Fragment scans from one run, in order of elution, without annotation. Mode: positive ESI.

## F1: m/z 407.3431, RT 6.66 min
mz <- c(109.0997, 117.0943, 127.1481, 133.0859, 140.1557, 151.0086, 155.0988, 177.1122, 195.1248, 213.2177, 239.1485, 240.1535, 257.1880, 257.2466, 258.2473, 296.6833, 301.2670, 311.2563, 327.2206, 343.2176, 363.3154, 391.2071)
relInt <- c(9, 7, 8, 100, 8, 11, 9, 27, 10, 13, 32, 9, 9, 16, 8, 8, 10, 25, 8, 8, 12, 8)

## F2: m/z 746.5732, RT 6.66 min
mz <- c(102.0666, 133.0827, 175.0917, 205.0206, 221.1420, 265.1642, 274.9374, 283.2674, 287.1555, 288.9810, 313.2077, 315.2822, 341.2682, 358.2291, 365.1331, 403.3446, 458.2743, 649.4301, 649.4597, 729.5287, 730.5377, 746.5630)
relInt <- c(4, 5, 3, 3, 6, 4, 3, 7, 3, 3, 3, 3, 3, 3, 4, 3, 4, 4, 5, 13, 8, 100)

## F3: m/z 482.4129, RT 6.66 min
mz <- c(111.1145, 113.1291, 117.0922, 133.0851, 166.9389, 177.1114, 195.1239, 195.1476, 221.1432, 222.1365, 226.0262, 266.1671, 268.9965, 283.1756, 284.1758, 315.2826, 377.3240, 408.3069, 465.3785, 466.3808, 467.3762, 482.4079)
relInt <- c(7, 6, 10, 10, 6, 9, 6, 6, 7, 7, 6, 7, 7, 45, 17, 10, 7, 6, 100, 34, 8, 45)

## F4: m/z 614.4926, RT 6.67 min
mz <- c(105.0324, 117.0879, 133.0866, 155.0939, 169.1036, 173.1527, 177.1119, 229.8171, 258.9510, 266.1638, 271.2675, 289.2369, 309.1849, 337.1066, 386.2876, 415.2590, 416.2554, 572.1594, 597.4560, 598.4513, 599.4542, 612.2822)
relInt <- c(18, 31, 33, 19, 20, 26, 29, 20, 18, 30, 23, 20, 18, 32, 20, 23, 34, 20, 100, 41, 26, 18)

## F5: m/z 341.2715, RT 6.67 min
mz <- c(105.0338, 106.0434, 133.1010, 135.0855, 137.1266, 163.0368, 163.0753, 163.1511, 164.0783, 169.2148, 201.0122, 223.0649, 254.8880, 296.3033, 308.0742, 312.0406, 339.1128, 339.2278, 341.2664)
relInt <- c(5, 2, 2, 2, 2, 2, 12, 2, 2, 2, 2, 2, 2, 2, 2, 2, 1, 1, 100)

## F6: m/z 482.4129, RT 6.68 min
mz <- c(133.0877, 141.1184, 153.0923, 175.1386, 177.1127, 183.2088, 199.1281, 211.1404, 233.1747, 239.1507, 265.1642, 271.2656, 283.1741, 284.1801, 349.8013, 351.1226, 373.2161, 461.2754, 465.3769, 466.3792, 467.3780, 480.2285)
relInt <- c(18, 6, 7, 8, 21, 9, 6, 7, 7, 8, 12, 14, 46, 15, 7, 6, 7, 6, 100, 25, 11, 9)

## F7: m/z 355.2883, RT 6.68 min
mz <- c(97.0423, 127.0943, 167.9525, 240.9929, 262.1473, 266.1086, 293.9125, 296.8134, 331.3007, 353.1786, 353.2693)
relInt <- c(61, 61, 66, 61, 50, 50, 74, 55, 100, 58, 97)

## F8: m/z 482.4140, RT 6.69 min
mz <- c(111.1123, 127.1508, 133.0867, 134.0936, 177.1148, 183.2092, 195.1254, 221.1364, 227.2352, 271.2598, 283.1757, 284.1780, 310.1678, 380.0489, 404.3470, 433.2380, 465.3777, 466.2243, 466.3801, 467.3813, 475.3479, 482.4085)
relInt <- c(6, 7, 24, 8, 9, 15, 10, 12, 6, 7, 55, 11, 6, 6, 7, 6, 100, 6, 44, 8, 7, 36)

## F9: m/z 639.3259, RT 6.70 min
mz <- c(133.0841, 146.0944, 155.1333, 177.1115, 183.2092, 192.9843, 221.1385, 234.8655, 252.9552, 279.1895, 309.1898, 325.1982, 326.1996, 327.2058, 337.1037, 338.1066, 414.7960, 422.3452, 444.0892, 459.2798, 615.3651, 616.4160)
relInt <- c(18, 8, 7, 13, 11, 7, 33, 11, 8, 7, 11, 100, 12, 12, 87, 17, 7, 12, 8, 24, 7, 10)

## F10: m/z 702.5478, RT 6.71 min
mz <- c(127.1458, 131.0696, 133.0818, 139.0141, 153.0922, 177.1114, 222.1422, 227.2419, 271.2637, 311.2997, 395.2241, 399.2206, 403.2404, 503.3110, 610.8459, 622.4081, 670.8837, 685.5084, 686.5102, 687.5196, 700.3521, 700.7310)
relInt <- c(23, 11, 22, 15, 11, 22, 12, 13, 11, 15, 12, 11, 12, 11, 14, 12, 12, 100, 46, 14, 18, 14)

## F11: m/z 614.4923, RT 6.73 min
mz <- c(133.0847, 161.1149, 175.0995, 177.1113, 183.2131, 221.1413, 256.1400, 265.1660, 271.2658, 272.2735, 283.1714, 315.2879, 316.2921, 358.1874, 371.2210, 415.2551, 416.2560, 553.4253, 597.4568, 598.4586, 599.4626, 614.4835)
relInt <- c(10, 3, 2, 6, 3, 5, 2, 2, 6, 2, 2, 4, 4, 2, 2, 9, 4, 3, 37, 17, 4, 100)

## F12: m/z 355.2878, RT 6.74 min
mz <- c(111.1123, 201.9632, 213.0629, 238.9447, 288.9200, 295.2296, 313.2861, 321.3061, 334.1909, 353.2569)
relInt <- c(69, 57, 54, 54, 60, 100, 51, 54, 66, 66)

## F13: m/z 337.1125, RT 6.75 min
mz <- c(116.9717, 145.0199, 154.0976, 154.1223, 198.1893, 226.2264, 233.2293, 247.0925, 279.1631, 293.2209, 298.2726, 308.2975, 315.9721, 319.2421, 322.2767, 335.1843, 335.2567)
relInt <- c(83, 79, 83, 83, 100, 79, 79, 96, 87, 79, 83, 79, 83, 79, 83, 92, 79)

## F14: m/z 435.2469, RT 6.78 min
mz <- c(103.0390, 133.0869, 159.0154, 177.1107, 221.1431, 239.1485, 257.2453, 271.2575, 315.2953, 345.3090, 355.2816, 356.2852, 356.3236, 370.2215, 406.2484, 417.2252, 417.7980, 421.3499, 422.3532, 433.2328, 433.2935, 435.2467)
relInt <- c(7, 33, 7, 10, 7, 100, 6, 7, 5, 6, 67, 10, 6, 5, 7, 7, 6, 96, 8, 5, 5, 15)

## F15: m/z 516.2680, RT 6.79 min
mz <- c(105.0333, 177.0914, 178.0942, 188.1023, 191.0710, 240.0986, 257.1975, 279.1432, 298.1644, 311.2578, 321.1722, 322.1776, 327.2312, 377.2023, 399.2792, 414.7595, 417.2386, 455.3110, 475.2268, 483.2874, 513.3543, 514.3625)
relInt <- c(28, 100, 15, 9, 9, 9, 9, 9, 9, 11, 16, 13, 12, 28, 9, 10, 9, 13, 11, 10, 51, 33)

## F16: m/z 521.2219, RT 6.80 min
mz <- c(103.0168, 105.0331, 112.0848, 177.0930, 178.0876, 215.1838, 233.1219, 233.1656, 234.1228, 267.2352, 283.2673, 284.2620, 314.2816, 316.2338, 321.1816, 321.9337, 322.1708, 323.1817, 436.1523, 438.1891, 519.3457, 521.2144)
relInt <- c(5, 5, 5, 6, 5, 5, 5, 5, 5, 5, 5, 5, 5, 5, 15, 5, 9, 6, 6, 5, 7, 100)

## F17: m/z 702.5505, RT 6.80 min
mz <- c(133.0846, 139.0736, 177.1115, 188.1023, 206.1151, 212.0311, 221.1383, 265.1677, 267.1832, 271.2575, 282.1407, 283.2630, 309.1903, 315.2790, 365.1381, 374.0499, 415.2621, 503.3001, 525.2894, 685.5114, 686.5103, 687.5225)
relInt <- c(37, 19, 19, 20, 20, 18, 20, 21, 19, 18, 21, 40, 25, 19, 49, 20, 19, 37, 21, 100, 49, 21)

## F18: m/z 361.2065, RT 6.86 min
mz <- c(105.0338, 163.0753, 164.0807, 190.0571, 281.2419, 282.2505, 288.2010, 336.1495)
relInt <- c(24, 100, 18, 8, 29, 6, 8, 9)

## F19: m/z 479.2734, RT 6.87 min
mz <- c(127.1505, 133.0867, 134.0887, 134.9539, 135.0810, 151.0966, 177.1140, 221.1458, 241.2246, 251.1691, 265.1634, 283.1758, 315.1849, 383.1798, 395.1773, 399.2044, 399.3145, 431.2340, 433.1519, 445.7884, 465.3786, 466.3699)
relInt <- c(8, 12, 8, 8, 7, 8, 15, 7, 8, 9, 16, 70, 10, 8, 10, 8, 20, 7, 8, 12, 100, 16)

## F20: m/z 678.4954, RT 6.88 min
mz <- c(185.0986, 202.0791, 227.1245, 233.1930, 235.1461, 253.0503, 273.1732, 283.2633, 309.2784, 310.8161, 333.2395, 337.1057, 365.1401, 366.1363, 419.3072, 535.5610, 567.7547, 669.4277, 674.5246, 675.4492, 675.5286, 678.4871)
relInt <- c(6, 5, 7, 5, 5, 6, 6, 5, 9, 6, 5, 11, 31, 7, 5, 6, 6, 5, 9, 8, 7, 100)

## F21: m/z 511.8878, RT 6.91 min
mz <- c(115.0785, 161.1282, 175.1304, 177.0922, 183.1130, 185.1147, 194.9418, 209.1516, 213.1702, 250.8883, 270.7108, 289.1700, 343.2355, 397.2676, 404.8108, 446.0940, 467.8011, 493.3328, 493.3758, 503.8632, 509.3257, 511.8890)
relInt <- c(29, 33, 36, 49, 33, 30, 32, 30, 28, 30, 32, 46, 30, 36, 33, 30, 30, 33, 32, 100, 48, 32)

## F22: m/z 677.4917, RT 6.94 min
mz <- c(131.0719, 173.1502, 185.1445, 218.0982, 239.1475, 255.2339, 289.2343, 291.2409, 325.1807, 337.1052, 365.1363, 366.1401, 368.2699, 377.2364, 402.1751, 405.2751, 502.0544, 657.5107, 663.4479, 674.5347, 675.2163, 677.4818)
relInt <- c(6, 5, 5, 5, 5, 5, 6, 5, 5, 18, 20, 9, 5, 6, 6, 6, 5, 6, 7, 8, 6, 100)

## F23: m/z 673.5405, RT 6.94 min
mz <- c(112.0721, 117.0912, 164.1505, 173.1535, 174.1577, 175.1348, 191.1218, 199.1700, 231.1938, 233.1783, 235.1795, 255.2385, 283.2604, 289.2341, 309.2825, 337.0991, 365.1290, 369.1327, 413.7601, 620.7031, 655.4915, 671.0743)
relInt <- c(13, 13, 15, 100, 16, 22, 14, 15, 18, 14, 13, 13, 16, 21, 13, 14, 15, 13, 15, 15, 19, 15)

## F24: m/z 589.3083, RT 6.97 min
mz <- c(142.0122, 142.9414, 171.9672, 193.0460, 221.1892, 234.9906, 282.1276, 303.1803, 333.2398, 337.1072, 371.3079, 380.3111, 404.2313, 469.3456, 486.3423, 495.3623, 509.3433, 510.4240, 546.3544, 551.3655, 569.3741, 587.3713)
relInt <- c(31, 74, 28, 44, 33, 35, 52, 33, 32, 77, 73, 30, 33, 83, 30, 30, 43, 30, 100, 43, 68, 51)

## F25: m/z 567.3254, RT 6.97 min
mz <- c(113.9764, 117.9629, 173.1533, 197.0741, 221.1386, 243.1519, 251.0680, 261.1471, 291.1750, 299.1436, 303.1838, 315.2872, 328.2101, 339.1888, 466.3868, 482.4072, 487.3596, 488.3641, 489.3639, 547.3658, 553.4273, 565.3690)
relInt <- c(3, 4, 4, 3, 3, 4, 3, 3, 3, 3, 3, 3, 4, 3, 4, 4, 100, 24, 4, 3, 9, 9)

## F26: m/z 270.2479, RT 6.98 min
mz <- c(92.0551, 111.1188, 131.1049, 135.1201, 157.0161, 159.1408, 193.1971, 211.2016, 212.2077, 229.0461, 229.2162, 230.2205, 231.2281, 247.2255, 248.2347)
relInt <- c(6, 6, 5, 8, 6, 6, 6, 13, 7, 7, 100, 6, 8, 23, 7)

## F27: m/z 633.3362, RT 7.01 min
mz <- c(117.0554, 121.1014, 133.0847, 177.1118, 232.1282, 243.1284, 243.1547, 254.1451, 265.0962, 287.1483, 309.1949, 317.2453, 350.7682, 365.1364, 378.2678, 513.3795, 529.0468, 623.4367, 625.4018, 630.2421, 631.4534, 633.3276)
relInt <- c(9, 9, 9, 23, 16, 12, 9, 10, 9, 13, 13, 10, 9, 9, 10, 16, 10, 13, 9, 19, 12, 100)

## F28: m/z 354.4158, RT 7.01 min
mz <- c(113.0782, 117.0748, 136.9495, 193.0974, 252.1936, 285.1692, 313.3004, 331.2948, 349.3250)
relInt <- c(52, 100, 55, 55, 50, 33, 48, 74, 50)

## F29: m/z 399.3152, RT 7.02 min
mz <- c(174.1141, 175.1098, 183.9856, 188.0093, 211.0159, 239.9596, 363.3036, 376.0361, 396.3583, 397.2686)
relInt <- c(22, 21, 29, 21, 15, 22, 22, 23, 15, 100)

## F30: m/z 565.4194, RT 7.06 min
mz <- c(133.0853, 175.0942, 177.1046, 210.1102, 221.1447, 250.1772, 461.2708, 474.7845, 506.6891, 516.8400, 517.3677, 520.3580, 537.3611, 542.3269, 556.8992, 557.3978, 557.8816, 557.9080, 559.3657, 559.8848, 562.3776, 563.3461)
relInt <- c(43, 38, 36, 45, 38, 41, 38, 41, 40, 38, 55, 38, 43, 47, 100, 67, 40, 60, 72, 40, 74, 48)

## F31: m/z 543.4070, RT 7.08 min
mz <- c(123.0786, 124.0798, 133.0853, 134.0867, 171.1079, 186.1266, 199.1195, 240.9803, 263.2427, 320.7361, 331.2220, 439.2341, 485.3173, 489.5002, 492.3687, 495.3394, 497.3175, 534.8879, 535.3871, 535.9072, 537.3604, 540.9133)
relInt <- c(24, 26, 58, 62, 21, 23, 21, 23, 21, 22, 23, 21, 21, 21, 40, 29, 23, 87, 100, 23, 38, 38)

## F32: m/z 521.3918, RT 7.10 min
mz <- c(93.0688, 102.0665, 103.9937, 133.0850, 159.1006, 177.0913, 177.1095, 227.1647, 263.2039, 285.2854, 329.3058, 393.8142, 425.1937, 457.1749, 470.8556, 499.5103, 512.8718, 513.1493, 513.3724, 513.8821, 515.3528, 516.3384)
relInt <- c(16, 20, 16, 36, 16, 25, 19, 23, 21, 31, 20, 17, 22, 32, 18, 18, 100, 16, 38, 23, 52, 16)

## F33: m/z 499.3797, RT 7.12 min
mz <- c(102.0645, 133.9716, 177.0882, 177.1135, 220.1140, 254.1423, 282.2006, 295.6949, 330.2409, 368.1897, 374.2698, 384.7374, 392.7528, 457.2103, 490.8567, 491.3592, 491.8604, 493.3333, 493.8370, 494.3294, 497.3625, 499.3731)
relInt <- c(14, 8, 19, 16, 8, 17, 8, 8, 8, 12, 9, 8, 13, 9, 71, 51, 22, 35, 46, 13, 15, 100)

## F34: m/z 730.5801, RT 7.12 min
mz <- c(172.0166, 173.1530, 174.1536, 189.0522, 191.1630, 230.2299, 231.1951, 232.2010, 233.1730, 243.1083, 249.2071, 289.2315, 337.1051, 347.2717, 360.1465, 365.2961, 397.2145, 428.2140, 464.3759, 517.3327, 523.3872, 713.5391)
relInt <- c(21, 100, 34, 17, 34, 21, 47, 41, 25, 21, 17, 31, 20, 18, 20, 18, 17, 17, 19, 17, 20, 33)

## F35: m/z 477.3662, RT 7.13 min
mz <- c(102.0725, 221.1371, 289.1564, 308.2274, 317.7060, 318.2023, 370.7387, 372.2791, 373.2234, 439.1728, 439.2012, 451.3611, 457.1774, 460.8182, 468.8456, 469.3448, 469.8473, 470.3560, 471.3238, 471.8317, 475.2481, 475.3847)
relInt <- c(10, 8, 9, 8, 9, 8, 16, 12, 14, 11, 12, 8, 9, 12, 100, 41, 13, 10, 25, 19, 8, 9)

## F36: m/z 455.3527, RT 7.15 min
mz <- c(102.0705, 133.0854, 155.1878, 177.1039, 188.1103, 210.1159, 221.1358, 254.1412, 309.2264, 327.7634, 330.7432, 348.7259, 417.3345, 423.7313, 438.3189, 446.8334, 447.3319, 447.8345, 448.3307, 449.3057, 449.8112, 450.3138)
relInt <- c(10, 12, 8, 11, 10, 11, 14, 10, 9, 11, 11, 18, 9, 9, 14, 100, 77, 26, 14, 62, 69, 12)

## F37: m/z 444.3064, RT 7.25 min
mz <- c(133.0857, 151.0941, 198.0270, 212.8367, 236.2174, 299.1952, 347.3150, 348.3163, 378.1794, 391.3368, 397.9522, 401.1884, 427.3080)
relInt <- c(18, 13, 8, 6, 8, 6, 100, 14, 6, 7, 7, 6, 8)

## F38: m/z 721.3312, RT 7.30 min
mz <- c(105.0341, 123.0470, 146.0926, 173.1319, 177.0907, 178.0933, 179.0966, 197.0154, 199.1307, 210.1217, 309.2720, 365.1332, 377.1939, 378.1965, 379.2021, 397.2424, 579.3072, 709.5157, 710.9284, 711.4500, 719.4408, 721.3226)
relInt <- c(6, 4, 3, 3, 6, 4, 4, 3, 3, 3, 3, 10, 7, 3, 4, 3, 4, 3, 3, 5, 3, 100)

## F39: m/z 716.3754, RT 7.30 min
mz <- c(105.0340, 111.0431, 123.0428, 157.1007, 165.0969, 177.0915, 178.0975, 183.1055, 199.1672, 227.1932, 255.2275, 377.1956, 378.1952, 468.2657, 472.2277, 505.2356, 523.2571, 577.3006, 578.3082, 634.3942, 699.3447, 716.3652)
relInt <- c(33, 7, 10, 7, 7, 100, 17, 7, 8, 7, 10, 57, 12, 8, 8, 12, 7, 20, 8, 8, 12, 45)

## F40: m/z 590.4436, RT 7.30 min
mz <- c(192.1125, 203.1260, 213.0802, 225.1093, 249.1436, 283.2120, 283.2470, 285.7050, 296.1491, 459.7945, 510.3429, 530.3511, 546.3020, 570.4440, 587.3926, 587.4554, 587.8876)
relInt <- c(70, 100, 96, 70, 93, 74, 93, 96, 81, 70, 93, 70, 78, 78, 89, 52, 70)

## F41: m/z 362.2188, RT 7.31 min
mz <- c(93.8703, 104.0525, 105.0328, 106.0351, 128.0474, 133.0848, 163.0742, 164.0781, 177.0694, 195.0807, 203.0736, 204.0807, 205.0830, 206.0961, 232.0738, 233.0755, 243.0926, 250.0863, 250.1174, 251.0881, 299.1847, 337.2015)
relInt <- c(10, 10, 46, 21, 9, 10, 100, 17, 21, 10, 32, 17, 17, 12, 82, 16, 11, 77, 12, 15, 13, 15)

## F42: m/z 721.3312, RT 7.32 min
mz <- c(105.0339, 106.0412, 169.0776, 177.0905, 209.1142, 217.0776, 220.1553, 227.2071, 281.1896, 311.2892, 338.1677, 377.1936, 419.2009, 427.9366, 477.1614, 525.2583, 558.8453, 650.1138, 670.8423, 702.3580, 709.4997, 721.3207)
relInt <- c(10, 8, 6, 7, 5, 5, 5, 6, 5, 5, 5, 6, 5, 5, 5, 5, 5, 5, 6, 6, 7, 100)

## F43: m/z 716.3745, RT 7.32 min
mz <- c(105.0346, 111.0431, 123.0439, 127.0046, 171.1368, 177.0921, 178.0905, 199.1672, 221.8992, 227.2005, 252.8224, 338.1056, 377.1978, 378.2014, 379.1945, 384.1999, 514.3345, 520.3488, 567.3420, 577.2999, 578.2964, 697.9128)
relInt <- c(27, 15, 9, 9, 14, 100, 9, 9, 10, 23, 9, 11, 54, 12, 9, 14, 11, 10, 10, 19, 19, 10)

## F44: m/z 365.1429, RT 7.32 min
mz <- c(107.0674, 108.0964, 128.9816, 145.0246, 156.8591, 163.0748, 176.0585, 203.0627, 204.0820, 220.9053, 226.9535, 243.0980, 250.0850, 251.0877, 289.1700, 320.2804, 327.1447, 337.2086)
relInt <- c(44, 47, 56, 53, 51, 64, 36, 53, 51, 51, 44, 73, 87, 100, 53, 47, 51, 47)

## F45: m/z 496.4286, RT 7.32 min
mz <- c(89.0620, 117.0914, 133.0861, 134.0890, 140.9240, 141.1671, 177.1469, 186.1359, 195.1286, 221.1415, 239.1463, 283.1748, 284.1803, 285.2794, 329.3102, 330.3088, 375.3311, 391.3398, 459.8243, 479.3955, 480.3943, 481.3983)
relInt <- c(6, 5, 21, 6, 7, 5, 6, 6, 6, 7, 11, 27, 10, 14, 13, 6, 6, 8, 6, 100, 29, 19)

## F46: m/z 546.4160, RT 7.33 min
mz <- c(107.9703, 133.0825, 195.0696, 223.1538, 224.1528, 242.8542, 283.2627, 303.1836, 304.1953, 316.2052, 337.1038, 398.8210, 399.2300, 459.1382, 508.5120, 543.4669, 543.8672)
relInt <- c(75, 89, 82, 79, 79, 75, 100, 96, 71, 75, 71, 71, 68, 75, 75, 61, 68)

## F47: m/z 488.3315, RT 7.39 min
mz <- c(117.0942, 134.9606, 179.1263, 195.1213, 196.1261, 245.1803, 267.0757, 285.2765, 299.2637, 337.1046, 391.3402, 392.3430, 393.3595, 394.3391, 400.1958, 408.3666, 409.1954, 413.3031, 416.2386, 445.1721, 471.3499, 485.3959)
relInt <- c(7, 9, 8, 12, 8, 7, 7, 6, 8, 8, 100, 21, 11, 8, 7, 10, 6, 10, 8, 7, 5, 7)

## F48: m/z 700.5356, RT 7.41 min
mz <- c(105.0355, 107.0406, 142.9348, 155.0962, 158.9652, 173.1484, 177.0648, 177.0973, 178.0906, 231.2012, 307.2474, 319.2103, 347.2760, 366.1478, 459.3086, 536.3107, 577.2758, 588.3408, 601.4309, 601.6283, 637.3319)
relInt <- c(52, 68, 71, 68, 68, 81, 61, 58, 74, 68, 65, 77, 58, 68, 65, 65, 55, 71, 100, 61, 61)

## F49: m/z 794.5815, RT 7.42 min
mz <- c(102.0665, 133.0848, 181.0875, 184.1071, 202.1383, 232.1960, 283.2603, 341.3083, 405.8996, 422.8398, 427.3077, 444.2567, 512.5416, 601.4364, 659.4722, 717.4922, 723.8809, 734.1553, 780.3527, 790.6147, 791.6249, 792.6181)
relInt <- c(21, 25, 21, 20, 22, 22, 29, 23, 26, 21, 23, 22, 25, 27, 34, 28, 21, 27, 21, 100, 78, 46)

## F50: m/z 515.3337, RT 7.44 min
mz <- c(105.0343, 133.0847, 146.1256, 151.0988, 169.0155, 177.0926, 177.1135, 239.1511, 285.2797, 300.8687, 321.1801, 329.3112, 397.2606, 407.3188, 433.2214, 435.1436, 435.3662, 436.3676, 437.3741, 500.3763, 512.3533, 513.3472)
relInt <- c(16, 11, 7, 10, 7, 10, 23, 23, 8, 6, 6, 6, 10, 6, 6, 6, 100, 32, 9, 7, 6, 12)

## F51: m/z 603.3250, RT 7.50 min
mz <- c(117.0913, 121.0206, 149.0190, 175.1305, 177.1178, 230.1425, 239.0829, 277.1768, 307.8541, 309.2930, 323.7625, 392.2810, 406.2442, 441.3101, 481.1479, 483.3658, 523.3477, 523.4103, 524.4549, 525.4612, 553.2758, 601.3796)
relInt <- c(58, 32, 26, 29, 31, 32, 28, 28, 28, 31, 28, 33, 26, 31, 26, 83, 64, 40, 100, 43, 26, 31)

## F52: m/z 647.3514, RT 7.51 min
mz <- c(195.0612, 232.2767, 239.0847, 240.0922, 244.1727, 277.1998, 279.2227, 303.2355, 310.0731, 337.1036, 339.1665, 498.3503, 526.3022, 527.2969, 527.3884, 528.3936, 543.3785, 544.3936, 568.4822, 609.9272, 645.3322, 645.4180)
relInt <- c(23, 23, 20, 20, 22, 20, 20, 21, 25, 66, 22, 23, 22, 23, 88, 100, 31, 25, 45, 23, 22, 28)

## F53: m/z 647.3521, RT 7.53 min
mz <- c(133.0858, 142.9413, 156.0742, 184.8874, 211.1140, 239.0870, 265.1052, 283.1161, 287.1478, 293.2239, 301.2237, 309.1375, 337.1057, 345.0720, 371.7841, 501.2122, 524.4334, 527.3934, 528.3937, 529.3919, 543.3989, 567.4420)
relInt <- c(20, 19, 20, 18, 19, 29, 36, 19, 25, 19, 20, 26, 44, 19, 19, 18, 18, 100, 23, 25, 21, 32)

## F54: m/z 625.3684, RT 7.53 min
mz <- c(174.0747, 175.1387, 189.8840, 200.8625, 233.1318, 277.2162, 283.2601, 288.0787, 399.0470, 501.3698, 524.4214, 540.4574, 545.2842, 545.4023, 545.6696, 546.4058, 546.4873, 547.4107, 575.8832, 578.8737)
relInt <- c(6, 6, 5, 6, 6, 6, 5, 6, 6, 6, 4, 6, 5, 100, 6, 39, 5, 17, 6, 6)

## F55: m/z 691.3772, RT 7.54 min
mz <- c(133.0863, 151.0351, 175.0309, 195.0666, 239.0897, 248.9959, 258.8674, 264.9839, 283.1169, 304.8438, 361.0599, 365.1368, 483.3871, 487.7418, 542.7570, 568.4739, 571.4174, 572.2058, 572.4238, 573.4382, 611.4169, 641.9170)
relInt <- c(22, 12, 12, 12, 19, 12, 12, 14, 14, 17, 14, 13, 15, 12, 12, 13, 100, 13, 13, 22, 12, 12)

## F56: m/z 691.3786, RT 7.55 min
mz <- c(101.0586, 133.0870, 142.9395, 151.0327, 155.1010, 177.1185, 184.0584, 184.1205, 239.0851, 244.1042, 285.2814, 337.1007, 527.3990, 571.4161, 572.4203, 573.4172, 590.4302, 592.4409, 611.4808, 676.5363, 688.4822, 689.4865)
relInt <- c(16, 15, 38, 15, 17, 14, 14, 21, 24, 14, 26, 21, 16, 100, 66, 18, 15, 15, 17, 15, 27, 15)

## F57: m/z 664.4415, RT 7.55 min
mz <- c(97.1028, 101.0586, 175.1387, 208.0947, 321.1061, 365.1348, 484.9139, 494.1425, 542.4699, 546.8453, 567.4400, 569.7640, 584.4731, 585.4761, 586.4750, 589.4308)
relInt <- c(7, 7, 9, 9, 8, 9, 8, 7, 8, 8, 17, 9, 100, 42, 15, 24)

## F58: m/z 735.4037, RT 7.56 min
mz <- c(108.0921, 168.1042, 187.0917, 195.0555, 239.0835, 283.1199, 289.2340, 293.1751, 301.0443, 409.9308, 494.0409, 612.5041, 615.4444, 616.4517, 617.4573, 631.4426, 633.4553, 634.4673, 655.5013, 656.5097, 733.5114, 735.3931)
relInt <- c(5, 7, 5, 5, 5, 6, 6, 6, 5, 5, 5, 5, 31, 14, 13, 6, 5, 11, 7, 8, 5, 100)

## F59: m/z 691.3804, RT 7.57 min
mz <- c(215.1864, 224.1705, 241.2579, 251.1685, 285.2781, 290.7270, 309.1948, 333.9507, 337.1049, 391.2811, 415.2552, 527.3903, 571.4169, 572.4148, 573.4601, 590.4280, 611.4773, 612.4719, 656.4093, 671.5063, 687.5394, 689.4919)
relInt <- c(19, 19, 20, 21, 22, 22, 22, 20, 28, 26, 33, 32, 100, 45, 24, 53, 32, 30, 20, 25, 35, 28)

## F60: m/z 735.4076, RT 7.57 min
mz <- c(117.0963, 133.0824, 175.0940, 175.1364, 233.1774, 235.2159, 239.0919, 295.6974, 347.2508, 365.1552, 367.2771, 615.4489, 615.5066, 616.4467, 617.4537, 631.4310, 633.4492, 634.4576, 635.4613, 655.4388, 656.5033, 695.2518)
relInt <- c(17, 18, 16, 22, 16, 15, 18, 19, 19, 18, 17, 100, 16, 61, 16, 15, 28, 29, 31, 21, 17, 16)

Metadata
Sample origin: Homo sapiens
Acquired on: maXis
Material: skin swab
Dataset: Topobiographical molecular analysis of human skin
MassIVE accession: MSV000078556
